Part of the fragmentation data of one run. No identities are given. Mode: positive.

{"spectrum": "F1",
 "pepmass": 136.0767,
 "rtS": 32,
 "x": [91.0535, 92.0491, 106.0856, 110.0356, 116.0725, 118.0728, 119.0456, 136.0766],
 "ab": [21.7, 7.7, 8.3, 10.7, 8.6, 12.5, 15.1, 100.0]}

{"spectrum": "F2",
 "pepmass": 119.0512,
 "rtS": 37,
 "x": [90.9384, 91.0536, 117.0582],
 "ab": [68.0, 100.0, 52.0]}

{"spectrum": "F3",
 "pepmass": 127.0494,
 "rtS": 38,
 "x": [84.9603, 99.0038, 102.9712, 110.0248, 127.0501],
 "ab": [48.0, 3.1, 12.5, 17.5, 100.0]}

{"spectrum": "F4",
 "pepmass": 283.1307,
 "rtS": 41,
 "x": [135.0285, 136.0749, 150.0809, 150.9738, 152.0575, 155.9793, 169.0967, 247.2608, 254.1294, 266.0703],
 "ab": [11.9, 18.2, 6.1, 6.1, 100.0, 5.6, 7.1, 9.2, 9.6, 8.4]}

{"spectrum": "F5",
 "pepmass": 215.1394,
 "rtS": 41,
 "x": [116.0690, 143.9956, 169.9333, 183.0166, 187.1083, 189.0453, 192.1049, 204.0574, 213.1263, 215.1408],
 "ab": [5.3, 6.3, 4.4, 5.1, 4.9, 3.9, 3.7, 5.5, 4.9, 100.0]}

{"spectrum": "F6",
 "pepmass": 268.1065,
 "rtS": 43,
 "x": [99.0413, 136.0626, 137.0458, 137.0688, 152.0578, 177.0069, 198.9853, 244.9866, 252.1378, 268.1039],
 "ab": [4.1, 19.4, 42.7, 5.5, 100.0, 3.9, 4.0, 6.2, 4.6, 9.1]}

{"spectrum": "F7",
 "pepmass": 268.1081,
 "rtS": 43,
 "x": [129.9958, 136.0628, 137.0454, 137.0656, 138.0482, 152.0584, 153.0702, 156.0749, 182.9857, 221.0715],
 "ab": [4.2, 26.6, 35.4, 10.1, 6.7, 100.0, 4.6, 7.4, 4.4, 4.6]}

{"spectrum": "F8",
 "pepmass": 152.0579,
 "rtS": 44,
 "x": [128.0196, 128.0417, 132.0018, 134.0484, 135.0309, 147.9414, 152.0563],
 "ab": [8.5, 7.1, 5.5, 9.3, 19.5, 11.8, 100.0]}

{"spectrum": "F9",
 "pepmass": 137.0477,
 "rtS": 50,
 "x": [95.0476, 110.0388, 137.0457],
 "ab": [11.2, 5.3, 100.0]}

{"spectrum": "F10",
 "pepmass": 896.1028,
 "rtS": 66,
 "x": [159.0257, 274.0951, 275.0736, 276.0736, 291.0274, 356.0293, 621.9728, 622.0322, 814.0734, 843.0242],
 "ab": [86.2, 10.9, 100.0, 16.1, 9.5, 10.9, 11.8, 12.8, 9.9, 10.9]}

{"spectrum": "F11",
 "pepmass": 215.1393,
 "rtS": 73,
 "x": [98.0618, 102.0537, 116.0700, 117.0781, 158.9677, 187.0237, 191.0175, 192.9593, 198.0708, 215.1409],
 "ab": [5.9, 6.8, 58.7, 9.9, 6.2, 8.2, 8.5, 7.1, 6.5, 100.0]}

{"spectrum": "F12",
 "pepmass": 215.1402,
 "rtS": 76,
 "x": [116.0716, 117.0629, 176.1059, 178.9907, 196.9228, 211.0389, 215.1407],
 "ab": [96.8, 6.9, 5.4, 5.2, 5.9, 6.9, 100.0]}

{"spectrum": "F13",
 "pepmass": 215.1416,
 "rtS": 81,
 "x": [116.0714, 118.0846, 123.0777, 131.9284, 132.0897, 156.1386, 181.0334, 199.1095, 203.9350, 215.1400],
 "ab": [83.9, 7.3, 5.2, 14.7, 7.7, 5.2, 5.2, 6.8, 5.2, 100.0]}

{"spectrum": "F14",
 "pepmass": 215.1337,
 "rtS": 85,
 "x": [84.9605, 116.0710, 117.0731, 128.9569, 173.0261, 173.1521, 192.9716, 195.9059, 198.0791, 203.0330],
 "ab": [3.9, 100.0, 12.9, 3.9, 6.1, 4.1, 8.8, 4.1, 4.9, 8.2]}

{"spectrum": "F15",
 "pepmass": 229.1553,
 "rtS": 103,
 "x": [114.9733, 153.0914, 154.0584, 163.9468, 165.9426, 179.0596, 186.9718, 210.0449, 211.1411, 229.1580],
 "ab": [6.1, 8.4, 6.6, 6.6, 9.2, 7.9, 6.6, 6.9, 6.6, 100.0]}

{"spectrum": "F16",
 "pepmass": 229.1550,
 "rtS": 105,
 "x": [128.0816, 128.9486, 163.9420, 186.9555, 187.9622, 204.9686, 205.0023, 210.0622, 213.9197, 229.1524],
 "ab": [24.5, 79.8, 31.9, 42.6, 39.4, 61.7, 37.2, 53.2, 28.7, 100.0]}

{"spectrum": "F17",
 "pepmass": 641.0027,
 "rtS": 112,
 "x": [168.9855, 326.9256, 415.9968, 431.8347, 469.0158, 469.5508, 478.5463, 491.2580, 604.0569, 641.0008],
 "ab": [30.8, 33.0, 34.1, 33.0, 30.8, 39.6, 28.6, 35.2, 33.0, 100.0]}

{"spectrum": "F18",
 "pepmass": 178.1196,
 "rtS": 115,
 "x": [91.0539, 115.0374, 118.0911, 119.0507, 120.0563, 132.0043, 136.9314, 154.0717, 167.0254, 178.1221],
 "ab": [23.0, 5.4, 8.8, 19.2, 8.5, 5.7, 9.1, 6.9, 11.0, 100.0]}

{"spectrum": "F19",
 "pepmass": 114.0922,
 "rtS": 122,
 "x": [90.9484, 99.9600, 100.9440, 114.0920],
 "ab": [5.8, 5.3, 8.2, 100.0]}

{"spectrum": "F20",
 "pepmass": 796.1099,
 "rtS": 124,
 "x": [130.0659, 157.0766, 175.0881, 176.0919, 185.0910, 303.0269, 622.0267, 623.0403, 720.1133, 793.3512],
 "ab": [6.7, 23.3, 100.0, 7.1, 7.1, 9.9, 14.0, 12.9, 8.6, 9.3]}

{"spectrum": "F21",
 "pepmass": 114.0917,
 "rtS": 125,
 "x": [108.9584, 114.0917],
 "ab": [3.9, 100.0]}

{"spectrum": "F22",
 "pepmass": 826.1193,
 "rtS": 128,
 "x": [146.0633, 188.0715, 205.0980, 206.1032, 248.9128, 289.0163, 331.9590, 352.9454, 622.0289, 623.0313],
 "ab": [6.8, 19.7, 25.8, 6.1, 7.8, 6.1, 6.0, 5.9, 100.0, 13.4]}

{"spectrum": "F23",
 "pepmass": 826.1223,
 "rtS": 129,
 "x": [166.0213, 188.0717, 205.0997, 206.0979, 274.9358, 291.9415, 332.9648, 540.0065, 622.0261, 623.0358],
 "ab": [4.6, 14.9, 22.3, 7.6, 6.2, 4.4, 5.9, 4.7, 100.0, 12.7]}

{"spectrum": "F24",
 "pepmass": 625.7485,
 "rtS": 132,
 "x": [245.9379, 247.9346, 289.9427, 290.9284, 393.9724, 477.9897, 540.0075, 622.0294, 623.0312, 624.0333],
 "ab": [8.1, 7.5, 7.0, 6.0, 7.7, 6.3, 13.8, 100.0, 65.5, 14.2]}

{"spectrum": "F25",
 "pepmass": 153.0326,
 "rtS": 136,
 "x": [82.0183, 111.0243, 112.0135, 113.0355, 115.0068, 124.9927, 125.0236, 133.0336, 139.0319, 153.0299],
 "ab": [17.1, 20.0, 12.7, 14.6, 12.2, 12.7, 15.1, 85.8, 29.8, 100.0]}

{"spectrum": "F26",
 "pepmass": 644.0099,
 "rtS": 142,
 "x": [213.1164, 287.9429, 291.9159, 293.0695, 438.9898, 540.6138, 585.1813, 634.6223, 641.0104, 644.0078],
 "ab": [10.7, 11.1, 11.1, 11.7, 11.7, 15.1, 14.8, 11.4, 29.2, 100.0]}

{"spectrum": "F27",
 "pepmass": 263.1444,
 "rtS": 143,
 "x": [86.0981, 124.0290, 136.0786, 166.0866, 182.0891, 184.0079, 190.0885, 233.1012, 246.0968, 250.7538],
 "ab": [47.0, 50.0, 68.2, 100.0, 66.7, 42.4, 42.4, 43.9, 74.2, 50.0]}

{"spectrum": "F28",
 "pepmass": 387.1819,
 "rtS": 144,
 "x": [132.0666, 168.9974, 229.0297, 234.0338, 238.0041, 261.1404, 266.0789, 270.1043, 297.1560, 349.0395],
 "ab": [61.7, 63.3, 45.0, 50.0, 56.6, 48.3, 53.3, 71.7, 100.0, 65.0]}

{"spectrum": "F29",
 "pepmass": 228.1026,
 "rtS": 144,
 "x": [76.0405, 80.0493, 103.0562, 131.0495, 142.0587, 145.9417, 149.1369, 163.9425, 186.9588, 228.1040],
 "ab": [6.5, 10.4, 7.0, 14.3, 7.8, 7.6, 8.6, 21.1, 6.8, 100.0]}

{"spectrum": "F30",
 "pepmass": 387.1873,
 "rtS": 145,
 "x": [86.0976, 152.0861, 230.1442, 233.1492, 259.1188, 287.1564, 297.1566, 298.1586, 325.1605, 387.1889],
 "ab": [5.2, 5.2, 6.7, 5.4, 6.5, 5.9, 29.7, 6.0, 5.4, 100.0]}

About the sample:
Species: Homo sapiens
Instrument: maXis impact HD
Run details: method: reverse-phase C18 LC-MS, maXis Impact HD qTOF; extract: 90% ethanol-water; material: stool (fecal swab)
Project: American Gut Phase 1 - Metabolomics
MassIVE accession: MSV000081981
